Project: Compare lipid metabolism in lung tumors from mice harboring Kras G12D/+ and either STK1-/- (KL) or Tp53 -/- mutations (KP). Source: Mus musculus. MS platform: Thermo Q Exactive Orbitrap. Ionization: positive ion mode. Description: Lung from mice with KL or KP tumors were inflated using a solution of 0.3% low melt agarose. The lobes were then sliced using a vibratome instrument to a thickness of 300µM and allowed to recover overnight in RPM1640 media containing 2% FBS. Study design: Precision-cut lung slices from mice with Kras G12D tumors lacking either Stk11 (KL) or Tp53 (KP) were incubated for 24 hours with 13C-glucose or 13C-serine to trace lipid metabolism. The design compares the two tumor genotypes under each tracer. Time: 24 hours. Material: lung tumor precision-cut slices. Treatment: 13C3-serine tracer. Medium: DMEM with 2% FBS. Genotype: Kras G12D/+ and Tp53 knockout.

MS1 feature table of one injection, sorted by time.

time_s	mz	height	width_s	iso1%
886	847.839	7.7e5	13	-
886	849.846	5.6e5	18	-
887	1009.890	1.4e6	43	-
887	917.827	1.1e6	36	-
887	907.817	1.1e6	15	-
887	842.822	6.0e5	13	-
887	786.638	5.6e5	9	63
887	603.535	2.2e6	28	-
887	837.806	2.1e6	17	-
887	1735.570	1.2e6	19	-
887	1737.578	9.0e5	18	115
887	1758.553	8.4e5	9	-
887	828.730	8.1e5	5	-
887	843.825	7.1e5	17	64
887	1681.523	6.8e5	9	105
887	840.816	5.9e5	13	-
887	837.547	5.6e5	25	-
888	829.778	2.5e6	19	72
888	832.790	1.4e6	17	-
888	580.528	1.1e6	23	-
888	956.775	1.1e6	18	-
888	704.581	5.7e5	8	-
888	631.566	2.0e6	18	-
888	1023.821	8.0e5	17	-
888	921.833	5.6e5	29	-
889	1000.834	4.1e6	28	-
889	897.714	2.8e6	10	-
889	880.736	7.1e5	7	-
889	1764.517	5.9e5	15	-
890	836.803	1.8e6	20	-
890	998.817	1.3e6	17	-
890	955.774	1.3e6	28	-
890	632.569	1.1e6	18	-
890	838.809	1.1e6	16	-
890	841.818	8.1e5	12	-
890	593.550	5.5e5	6	-
890	901.727	5.7e6	21	69
890	648.593	2.5e6	6	54
890	831.784	2.4e6	21	-
890	1002.845	1.5e6	32	-
890	928.745	1.2e6	25	-
890	828.685	9.6e5	9	53
890	1022.818	8.5e5	19	-
890	1761.570	7.7e5	21	-
890	845.832	7.5e5	17	-
890	589.555	6.8e5	11	56
890	887.820	6.2e5	10	-
890	1763.582	6.0e5	13	-
890	939.821	5.9e5	3	-
891	678.666	3.4e6	6	31
891	1003.844	2.0e6	26	-
891	552.498	1.1e6	35	-
891	1007.884	1.0e6	46	57
891	947.729	6.7e5	14	-
891	677.664	4.6e6	6	-
891	624.593	2.0e6	8	43
891	607.566	9.5e5	18	52
892	676.660	5.7e6	6	-
892	660.666	2.2e6	7	53
892	909.770	2.1e6	21	-
892	680.583	1.0e6	7	56
892	924.742	8.3e5	25	-
892	858.695	8.0e5	14	58
892	704.634	6.6e5	7	49
893	911.840	1.3e6	20	-
893	678.678	1.1e6	5	-
893	916.855	8.0e5	12	-
893	804.685	7.0e5	11	-
893	917.699	1.6e6	21	-
893	928.805	1.2e6	16	-
893	679.681	9.3e5	4	-
893	1759.560	8.7e5	17	92
894	917.859	6.8e5	16	-
895	984.275	1.3e6	6	56
895	865.722	1.3e6	8	-
895	907.825	1.3e6	19	-
895	878.686	6.4e5	7	-
895	930.793	5.9e5	8	-
895	945.833	5.7e5	16	-
895	908.767	3.2e6	25	-
895	927.742	2.0e6	20	-
895	907.764	1.1e6	13	-
895	912.873	7.9e5	15	-
895	552.507	5.8e5	29	-
896	910.837	2.0e6	14	-
896	692.619	1.5e6	8	-
896	921.733	9.3e5	16	-
896	955.835	3.8e6	31	-
896	866.746	8.0e5	5	61
897	913.846	1.5e6	18	-
897	817.715	1.3e6	7	-
897	941.802	1.0e6	14	-
897	929.790	9.6e5	10	-
898	906.820	4.0e6	24	-
898	905.757	3.9e6	20	-
898	931.753	1.3e6	17	-
898	915.852	1.2e6	19	-
898	802.688	5.5e5	8	-
898	831.703	5.4e5	10	42
898	573.488	3.6e6	7	37
898	902.788	2.4e6	8	-
898	909.811	2.3e6	19	-
898	907.805	2.1e6	10	-
898	554.513	1.8e6	20	-
898	911.818	1.8e6	13	50
898	958.879	1.7e6	44	-
898	908.829	1.5e6	16	77
898	1447.954	1.2e6	7	-
898	1444.002	1.0e6	5	30
898	703.575	6.2e5	13	-
898	929.749	6.1e5	11	-
898	860.677	5.5e5	6	-
899	905.800	1.0e6	8	-
899	693.622	6.8e5	9	-
899	688.660	6.3e5	7	-
899	1440.991	6.0e6	8	89
899	1423.965	4.5e6	8	96
899	912.843	2.0e6	18	-
899	626.513	6.0e5	18	-
899	657.582	5.6e5	9	-
900	639.648	3.7e6	6	-
900	1445.947	2.0e6	8	89
900	674.608	6.6e5	6	-
900	640.651	2.9e6	6	40
900	914.848	1.3e6	18	-
900	832.734	1.2e6	8	71
900	913.877	5.9e5	15	-
901	638.645	5.1e6	6	-
901	830.700	1.0e6	8	-
901	841.715	5.5e5	25	-
901	896.713	1.6e6	6	-
901	910.817	1.6e6	16	-
902	847.743	1.0e6	10	-
903	858.791	1.1e6	13	76
903	555.517	5.8e5	20	-
903	712.681	5.6e5	14	49
903	897.714	9.3e5	7	-
903	682.670	9.3e5	7	58
903	1515.007	7.4e5	6	115
904	865.713	5.4e6	8	55
904	827.710	2.0e6	40	-
904	717.637	1.8e6	17	-
904	535.508	7.5e5	24	-
904	1498.984	5.8e5	7	-
905	549.488	1.3e6	21	-
905	828.713	1.2e6	37	-
905	664.660	6.7e5	6	-
905	791.748	6.1e5	24	-
905	810.601	5.6e5	5	-
906	1558.408	7.7e5	13	93
906	817.716	6.7e5	7	-
906	870.752	1.5e6	18	32
906	1479.355	8.4e5	7	-
906	665.663	6.0e5	7	-
907	1480.358	1.3e6	8	88
907	1554.374	9.5e5	7	118
907	637.650	5.4e5	7	-
907	716.634	3.6e6	17	-
907	688.600	2.0e6	7	48
907	550.491	6.0e5	19	-
908	614.623	4.1e6	7	52
908	709.692	2.7e6	8	45
908	1477.348	1.0e6	8	120
908	939.801	9.1e5	14	50
908	1557.403	8.2e5	13	-
908	1455.367	7.3e5	5	94
908	1512.423	1.0e6	5	100
909	1531.395	1.6e6	8	126
909	1509.413	9.5e5	7	95
910	608.634	1.4e6	7	60
910	1491.006	8.4e5	8	90
911	1474.978	7.9e5	9	51
911	1348.280	1.2e6	5	93
911	810.782	8.3e5	17	-
911	623.503	7.0e5	11	48
912	869.748	2.2e6	18	-
912	1326.300	1.8e6	5	115
912	811.786	7.4e5	24	56
912	1026.850	7.7e5	20	-
912	657.585	5.9e5	8	-
912	1560.420	5.5e5	14	77
913	934.786	4.7e6	22	67
913	808.776	3.8e6	31	59
913	938.798	2.2e6	23	-
913	779.747	9.3e5	30	36
913	1352.313	6.0e5	3	56
913	698.642	4.3e6	7	50
914	583.566	1.8e6	7	40
914	1027.852	6.1e5	13	-
914	831.667	5.6e6	8	-
914	937.796	3.4e6	26	-
914	565.556	1.6e6	6	40
914	936.792	1.1e6	16	-
914	640.639	9.2e5	5	-
914	735.708	8.0e5	7	-
915	714.617	5.4e5	7	-
915	1471.962	3.2e6	9	89
915	1452.990	1.3e6	7	31
915	718.634	1.3e6	7	54
915	833.673	6.5e5	7	-
